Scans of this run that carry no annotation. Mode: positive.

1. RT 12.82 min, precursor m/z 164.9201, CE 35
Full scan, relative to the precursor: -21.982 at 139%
51.5810;0.643 53.5467;0.450 54.2614;0.447 60.1642;0.465 77.6915;0.473 77.6990;0.374 88.3657;0.410 88.4033;0.399 91.5037;0.435 95.8211;0.462
115.8416;0.404 155.1999;0.435 164.9195;1.000

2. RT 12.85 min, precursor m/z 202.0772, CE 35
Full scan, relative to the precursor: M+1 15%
61.0728;0.032 97.1012;0.031 152.9201;0.035 171.1189;0.038 184.8390;0.039 202.0771;1.000

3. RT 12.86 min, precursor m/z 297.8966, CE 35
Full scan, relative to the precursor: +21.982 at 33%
86.0623;0.657 87.0435;1.000 245.0128;0.728 252.8566;0.770

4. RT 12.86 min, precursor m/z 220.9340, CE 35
56.9467;0.540 90.0830;0.575 90.9762;1.000 99.0993;0.583 149.1199;0.652 175.0111;0.774 212.1192;0.688

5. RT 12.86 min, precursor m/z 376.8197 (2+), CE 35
84.2569;0.139 96.7042;0.152 103.0869;0.169 109.5877;0.203 112.0299;0.202 117.3046;0.202 119.3729;0.208 122.3157;0.185 123.5353;0.199 124.8871;0.206
147.3307;0.269 147.3388;0.349 147.3493;0.346 147.3573;0.596 147.3669;0.408 147.3757;0.321 147.3835;0.231 160.4181;0.226 173.4559;0.366 173.4633;0.523
196.6154;0.250 205.8721;0.265 228.3562;0.306 248.3432;0.276 282.5588;0.292 296.8625;1.000 395.2197;0.363 680.7927;0.307

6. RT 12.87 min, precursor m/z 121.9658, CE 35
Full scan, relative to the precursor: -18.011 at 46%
62.9286;0.938 71.0877;0.685 74.1053;0.601 78.0646;0.632 81.0204;0.709 93.0568;1.000 94.0646;0.779

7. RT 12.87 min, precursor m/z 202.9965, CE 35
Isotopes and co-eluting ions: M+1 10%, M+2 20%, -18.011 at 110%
52.9587;0.154 54.9836;0.141 61.0490;0.146 82.0134;0.345 87.0225;0.149 100.0239;1.000 103.9680;0.168 118.0344;0.223 143.9178;0.145 179.9805;0.688

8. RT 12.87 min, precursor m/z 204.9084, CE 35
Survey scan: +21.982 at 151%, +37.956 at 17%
53.0116;0.449 53.3771;0.471 75.2233;0.506 96.4331;0.434 98.6970;0.481 115.3042;0.534 127.4855;0.452 147.3318;0.474 147.3401;0.642 147.3504;0.909
147.3582;1.000 147.3675;0.674 147.3771;0.652 149.0226;0.641 173.4605;0.902 199.0333;0.463

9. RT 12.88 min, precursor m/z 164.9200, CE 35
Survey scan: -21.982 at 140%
52.3346;0.812 54.6866;0.695 57.1689;0.692 60.1867;0.611 67.3561;0.734 126.0590;0.833 151.4447;0.770 164.9208;1.000

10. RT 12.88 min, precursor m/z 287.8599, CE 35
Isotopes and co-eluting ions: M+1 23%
68.1876;0.394 77.1643;0.407 81.1602;0.452 83.6962;0.428 114.8860;0.430 132.9837;0.406 147.3360;0.423 147.3549;1.000 147.3632;0.877 147.3734;0.427
173.4598;0.880 183.6677;0.452 215.7610;0.450

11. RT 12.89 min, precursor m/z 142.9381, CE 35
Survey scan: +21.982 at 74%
52.8584;0.799 55.6214;0.803 70.3724;0.891 76.7565;0.753 79.8543;0.768 83.0722;0.880 89.7513;0.817 96.5806;0.906 111.9629;0.770 137.3006;1.000
140.5087;0.911

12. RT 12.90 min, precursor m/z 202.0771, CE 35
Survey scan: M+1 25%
59.2794;0.031 70.8217;0.035 80.5999;0.031 118.4905;0.032 152.4685;0.033 173.4576;0.152 173.4669;0.067 197.5944;0.032 202.0770;1.000

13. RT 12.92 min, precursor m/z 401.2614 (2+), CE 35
88.7340;0.139 89.0593;0.405 98.9083;0.144 102.0631;0.183 113.1494;0.166 116.0402;0.172 117.7774;0.202 124.0799;0.253 133.0855;0.352 136.4579;0.193
137.4490;0.227 154.9761;0.267 173.4557;0.951 173.4658;1.000 216.4088;0.251 235.9955;0.235 237.0993;0.301 287.8593;0.331 351.5876;0.292 393.1222;0.272
557.5864;0.270 572.6163;0.289

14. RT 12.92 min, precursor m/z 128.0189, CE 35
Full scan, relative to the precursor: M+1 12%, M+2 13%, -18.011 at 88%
56.9691;0.654 82.0648;0.793 87.9460;0.658 94.0054;0.602 100.0237;0.697 105.0027;1.000

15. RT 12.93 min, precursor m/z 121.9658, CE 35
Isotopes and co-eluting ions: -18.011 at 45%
62.9288;0.986 80.0492;1.000 89.0029;0.666 93.0567;0.899 93.8697;0.733 94.0647;0.827 105.9027;0.738 121.9656;0.724

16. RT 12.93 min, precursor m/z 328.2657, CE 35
61.8993;0.120 71.0568;0.133 75.0257;0.268 89.0592;0.126 93.0361;0.530 98.9837;1.000 117.0723;0.257 160.9383;0.117 277.1359;0.123 283.1734;0.153
304.2299;0.136

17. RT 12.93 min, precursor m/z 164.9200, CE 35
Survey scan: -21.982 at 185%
79.0925;0.648 84.1100;0.585 114.0334;0.585 122.9811;0.703 153.1896;0.586 164.9196;1.000

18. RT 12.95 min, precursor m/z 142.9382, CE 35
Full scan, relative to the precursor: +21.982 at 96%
50.9685;0.869 51.3450;0.859 66.7641;0.914 77.2344;0.850 87.4850;0.859 98.4082;0.833 105.4325;1.000 116.1592;0.832 140.9128;0.893

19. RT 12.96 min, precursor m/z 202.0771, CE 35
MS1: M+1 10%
72.9474;0.036 152.8830;0.031 202.0768;1.000

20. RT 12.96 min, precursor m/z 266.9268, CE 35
89.0592;0.824 105.0484;0.783 126.0098;0.898 220.9807;1.000

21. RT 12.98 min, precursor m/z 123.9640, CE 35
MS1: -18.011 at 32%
50.9462;0.934 90.9573;0.907 96.0438;1.000

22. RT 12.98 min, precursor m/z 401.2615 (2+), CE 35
89.0593;0.295 106.2539;0.264 133.0856;0.300 133.7440;0.272 133.7690;0.273 134.1464;0.249 138.8705;0.325 147.3330;0.386 147.3410;0.472 147.3503;0.491
147.3591;1.000 147.3680;0.592 147.3765;0.591 150.8244;0.277 158.7657;0.295 173.4616;0.688 173.5231;0.344 229.3340;0.370 240.4786;0.376 240.4932;0.378
281.8134;0.307 287.8600;0.374 295.3270;0.343 354.8975;0.738 433.6308;0.390 488.2679;0.425 504.4273;0.391 704.3076;0.387

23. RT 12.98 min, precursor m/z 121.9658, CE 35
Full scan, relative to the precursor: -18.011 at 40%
62.9289;0.655 65.0054;0.409 68.0560;0.420 78.9339;0.534 80.0490;1.000 93.0567;0.662 94.0646;0.591 97.0687;0.440

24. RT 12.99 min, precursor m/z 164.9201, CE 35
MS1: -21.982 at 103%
54.8997;0.956 72.9539;1.000 83.0081;0.940 89.0913;0.890

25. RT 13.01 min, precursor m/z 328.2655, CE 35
67.0233;0.147 75.0257;0.484 89.0593;0.269 92.1133;0.145 93.0361;0.555 98.9837;1.000 111.9146;0.150 114.1044;0.166 117.0725;0.444 118.9705;0.161
122.8709;0.145 151.0138;0.173 195.1669;0.200 268.3076;0.169 304.2286;0.268

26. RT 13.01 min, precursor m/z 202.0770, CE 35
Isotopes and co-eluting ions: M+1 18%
67.9281;0.034 107.1030;0.035 116.9508;0.029 157.9600;0.031 183.1247;0.030 202.0770;1.000

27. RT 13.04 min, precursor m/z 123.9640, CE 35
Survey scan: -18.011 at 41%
57.0776;0.387 81.0412;0.318 91.8657;0.322 96.0438;0.601 112.0388;1.000

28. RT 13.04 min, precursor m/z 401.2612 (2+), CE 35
94.2042;0.274 95.3020;0.273 97.6031;0.340 107.6380;0.309 118.2306;0.356 120.7652;0.370 127.9195;0.323 133.0854;0.522 134.2656;0.357 138.4167;0.401
140.0209;0.377 147.3200;0.440 147.3377;0.472 147.3470;0.764 147.3566;0.896 147.3656;0.919 147.3755;0.627 147.3853;0.373 153.4057;0.424 173.4596;1.000
185.6584;0.404 189.0695;0.432 278.4501;0.576 287.8597;0.655 331.3127;0.520 354.8974;0.961 513.1143;0.555 553.7032;0.578

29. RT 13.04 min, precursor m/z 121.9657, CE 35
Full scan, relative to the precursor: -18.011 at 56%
62.9288;0.951 80.0492;0.776 94.0647;1.000 104.1387;0.617

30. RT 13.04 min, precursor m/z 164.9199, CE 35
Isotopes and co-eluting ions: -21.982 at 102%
52.6662;0.857 59.1640;0.944 71.3837;0.841 71.9629;1.000 84.2028;0.810 105.7962;0.907 107.7153;0.818 124.2557;0.908

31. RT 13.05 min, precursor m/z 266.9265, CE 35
98.9838;0.906 103.8467;0.699 121.0133;0.594 129.0120;0.682 142.8186;0.672 220.9803;1.000 221.9955;0.742 251.1769;0.745

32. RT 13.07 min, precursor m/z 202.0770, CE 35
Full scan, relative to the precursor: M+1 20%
58.0652;0.031 98.9489;0.029 185.0974;0.032 202.0770;1.000

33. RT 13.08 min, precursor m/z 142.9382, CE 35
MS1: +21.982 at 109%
60.2683;0.994 66.7797;0.817 66.8012;0.791 67.1035;0.719 71.8554;0.833 77.8359;0.833 88.0890;0.848 92.8603;0.884 107.8336;0.836 118.9667;1.000

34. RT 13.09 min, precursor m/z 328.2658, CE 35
75.0258;0.248 81.0611;0.137 93.0362;0.683 97.0271;0.131 98.9837;1.000 117.0726;0.333 117.9607;0.130 131.0860;0.131 154.0317;0.164 179.0564;0.130

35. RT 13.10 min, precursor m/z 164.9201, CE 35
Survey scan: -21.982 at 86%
58.0638;0.890 61.4453;0.857 79.0247;1.000 81.4350;0.872 86.3708;0.837 94.6071;0.837 107.1849;0.981 115.7448;0.880

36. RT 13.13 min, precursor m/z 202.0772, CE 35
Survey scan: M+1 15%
52.4935;0.029 56.2289;0.034 58.5768;0.035 62.4450;0.035 65.5279;0.039 78.1921;0.037 83.0289;0.033 86.3007;0.038 90.7857;0.042 92.7593;0.037
100.2597;0.037 124.6722;0.033 164.1583;0.037 173.4645;0.097 202.0771;1.000

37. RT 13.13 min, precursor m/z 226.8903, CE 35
55.0539;0.390 90.9764;0.321 100.0754;0.281 100.1116;1.000 112.0712;0.299 122.9930;0.270 165.1335;0.344 188.1617;0.312 197.8197;0.284

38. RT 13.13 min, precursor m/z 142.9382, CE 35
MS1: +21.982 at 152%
57.0973;0.750 59.3780;0.723 74.4885;0.823 86.6498;0.875 108.1806;0.797 109.6006;1.000 123.0732;0.822 137.5622;0.795

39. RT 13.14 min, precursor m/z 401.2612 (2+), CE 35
87.2152;0.121 89.0593;0.242 99.5710;0.159 109.8246;0.196 114.9460;0.196 119.0872;0.175 120.7536;0.184 125.6426;0.217 126.1273;0.190 126.1410;0.194
128.6110;0.199 132.0110;0.195 170.5808;0.220 172.1183;0.253 173.4611;1.000 174.1182;0.209 219.9496;0.272 250.8837;0.300 345.1516;0.275 366.6992;0.258
386.5764;0.292 427.2598;0.298 427.6528;0.268

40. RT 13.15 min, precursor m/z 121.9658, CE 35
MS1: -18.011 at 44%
62.9287;0.542 88.8867;0.361 93.0568;1.000 94.0649;0.687 121.9656;0.397

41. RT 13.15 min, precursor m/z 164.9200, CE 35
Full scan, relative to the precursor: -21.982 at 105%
57.0729;0.562 89.9909;0.528 159.9806;0.625 164.9199;1.000

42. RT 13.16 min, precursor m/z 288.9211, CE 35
57.0696;0.662 79.0593;0.253 90.9761;0.606 171.1370;1.000 177.1434;0.265

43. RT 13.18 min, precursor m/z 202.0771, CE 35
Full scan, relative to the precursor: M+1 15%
58.0649;0.037 64.9447;0.033 74.0368;0.034 105.8975;0.036 112.8649;0.036 131.0314;0.037 202.0770;1.000

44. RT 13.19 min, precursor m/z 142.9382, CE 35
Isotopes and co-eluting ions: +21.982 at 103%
59.3058;1.000 59.3621;0.917 66.2935;0.792 74.3559;0.858 105.0662;0.986 116.0186;0.938 120.4713;0.912 121.7179;0.914 122.7452;0.897 129.5480;0.902

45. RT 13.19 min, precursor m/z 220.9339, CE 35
60.1981;0.259 62.6751;0.235 68.1444;0.230 69.2230;0.302 69.6745;0.267 74.1710;0.251 90.9762;1.000 101.2499;0.238 104.2201;0.277 104.9037;0.277
134.0887;0.253 138.1909;0.306 173.4565;0.685 173.4653;0.771

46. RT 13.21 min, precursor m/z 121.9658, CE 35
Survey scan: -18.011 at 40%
51.0350;0.576 51.0499;0.585 62.9287;1.000 80.0490;0.637 93.0568;0.863 94.0648;0.902 99.9669;0.589

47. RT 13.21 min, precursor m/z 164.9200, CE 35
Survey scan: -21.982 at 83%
69.0593;0.793 98.9924;0.756 164.9199;1.000

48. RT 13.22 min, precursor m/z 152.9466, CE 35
81.0297;0.168 88.9898;0.388 102.0214;0.760 107.0003;1.000 112.0057;0.256 130.0163;0.700

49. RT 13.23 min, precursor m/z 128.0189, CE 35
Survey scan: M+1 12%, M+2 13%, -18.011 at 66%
51.5720;0.905 51.5733;0.911 53.5375;0.948 60.1539;1.000 60.1557;0.942 66.1495;0.987 72.7464;0.963 72.7653;0.910 75.5787;0.958 79.2355;0.877
83.5878;0.954 88.5001;0.969 93.3216;0.897 125.6213;0.965

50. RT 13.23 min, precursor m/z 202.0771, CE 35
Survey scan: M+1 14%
60.9149;0.034 89.1179;0.031 139.9796;0.033 163.1244;0.036 169.1338;0.032 202.0770;1.000

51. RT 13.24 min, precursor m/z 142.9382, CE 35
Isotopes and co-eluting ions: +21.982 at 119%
54.6391;1.000 55.5551;0.964 57.0482;0.842 57.2785;0.768 59.5464;0.792 67.3075;0.722 71.9576;0.846 91.7912;0.854 100.3214;0.818 104.5261;0.795
108.6995;0.800 120.1357;0.805

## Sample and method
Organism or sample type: Homo sapiens
Instrument: Obitrap ID-X Tribrid
Decomposition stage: Fresh
Clinical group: deceased body donor
Material: tibial bone
Time: 2-10 days (fresh, pre-placement)
Method: HILIC, positive ESI, metabolomics
Dataset: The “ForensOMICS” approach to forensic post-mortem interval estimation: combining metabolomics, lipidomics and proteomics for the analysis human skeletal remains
